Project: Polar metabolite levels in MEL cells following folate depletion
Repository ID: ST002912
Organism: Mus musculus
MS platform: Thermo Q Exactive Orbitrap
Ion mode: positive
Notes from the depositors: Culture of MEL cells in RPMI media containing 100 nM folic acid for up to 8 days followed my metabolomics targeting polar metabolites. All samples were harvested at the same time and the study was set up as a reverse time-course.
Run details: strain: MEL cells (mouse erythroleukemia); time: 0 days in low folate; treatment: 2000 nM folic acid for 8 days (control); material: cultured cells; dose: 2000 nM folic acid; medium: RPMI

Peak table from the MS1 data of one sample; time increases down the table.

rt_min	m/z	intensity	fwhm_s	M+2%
11.02	710.035	2.2e5	11	-
11.02	563.960	2.2e5	11	-
11.02	219.005	1.7e5	16	-
11.02	935.031	1.5e5	14	-
11.02	726.011	1.4e5	9	-
11.02	706.082	1.3e5	37	-
11.02	140.997	1.0e5	14	-
11.02	127.000	9.9e4	16	-
11.02	245.076	9.0e4	11	-
11.02	293.991	8.9e4	9	-
11.02	649.972	8.8e4	9	-
11.02	313.175	8.0e4	51	-
11.02	507.689	7.8e4	15	-
11.02	761.585	7.5e4	11	-
11.02	318.081	7.5e4	14	-
11.02	262.139	6.2e4	7	-
11.02	301.169	6.1e4	21	-
11.02	746.604	6.1e4	28	-
11.02	203.007	5.7e4	21	-
11.02	302.996	5.7e4	7	-
11.03	444.101	2.3e5	26	-
11.05	291.047	4.0e5	17	-
11.05	553.060	2.3e5	16	-
11.05	450.019	1.5e5	23	-
11.05	184.082	1.1e5	11	-
11.05	230.066	1.1e5	14	-
11.05	794.058	9.8e4	9	-
11.05	611.976	9.2e4	16	-
11.05	97.027	8.0e4	23	-
11.05	112.967	7.1e4	25	-
11.05	463.098	6.9e4	10	-
11.05	82.014	6.9e4	16	-
11.07	508.306	8.6e4	11	-
11.09	276.155	1.5e5	13	-
11.09	533.999	8.0e4	18	-
11.09	212.084	7.8e4	23	-
11.09	465.983	7.6e4	11	-
11.11	346.124	4.0e5	16	-
11.13	529.987	5.3e5	12	-
11.13	205.082	5.1e5	16	-
11.13	349.074	2.7e5	23	-
11.13	237.016	2.3e5	16	-
11.13	339.345	2.1e5	83	-
11.13	423.118	1.4e5	11	-
11.13	186.149	1.1e5	214	-
11.13	912.005	1.1e5	9	-
11.13	304.161	1.0e5	17	-
11.13	617.949	8.8e4	9	-
11.13	347.167	8.4e4	11	-
11.13	426.048	6.0e4	35	-
11.15	309.045	5.8e4	14	-
11.17	407.013	8.9e4	13	-
11.17	178.950	8.1e4	16	-
11.17	605.009	6.1e4	12	-
11.17	371.326	6.0e4	156	-
11.19	383.399	6.6e5	103	-
11.19	441.110	2.1e5	12	6
11.21	195.977	2.2e5	14	-
11.21	176.037	2.1e5	16	-
11.21	567.061	1.6e5	14	-
11.21	364.171	1.2e5	12	-
11.21	97.029	1.2e5	25	-
11.23	274.014	1.8e5	15	-
11.24	589.044	4.2e5	14	-
11.24	247.093	1.6e5	42	-
11.24	319.113	1.5e5	15	-
11.24	372.238	1.3e5	144	-
11.24	426.991	1.1e5	13	-
11.24	316.284	6.3e4	153	-
11.24	358.233	5.9e4	50	-
11.26	313.111	6.6e4	9	-
11.28	308.064	1.4e5	14	-
11.28	226.055	9.7e4	23	-
11.28	428.275	9.5e4	154	-
11.28	252.992	9.1e4	16	-
11.28	611.024	7.6e4	12	-
11.28	173.056	6.1e4	14	-
11.30	372.544	2.7e5	14	-
11.30	343.040	6.8e4	14	-
11.32	303.047	5.8e5	19	2
11.32	350.155	2.1e5	12	-
11.32	321.057	1.3e5	12	-
11.32	134.045	6.3e4	16	-
11.32	185.092	6.0e4	173	-
11.34	305.097	2.0e5	10	-
11.34	364.065	1.4e5	13	-
11.36	327.079	6.6e4	9	-
11.36	158.081	6.2e4	182	-
11.40	283.018	7.7e5	13	-
11.40	333.058	3.0e5	19	-
11.40	430.098	2.0e5	12	-
11.40	244.190	2.0e5	433	-
11.40	432.105	1.7e5	12	-
11.40	289.114	1.6e5	15	-
11.40	175.144	1.5e5	16	-
11.40	559.199	1.5e5	16	-
11.40	289.044	1.3e5	8	-
11.40	124.059	1.1e5	26	-
11.40	312.120	9.3e4	9	-
11.40	300.201	7.6e4	261	-
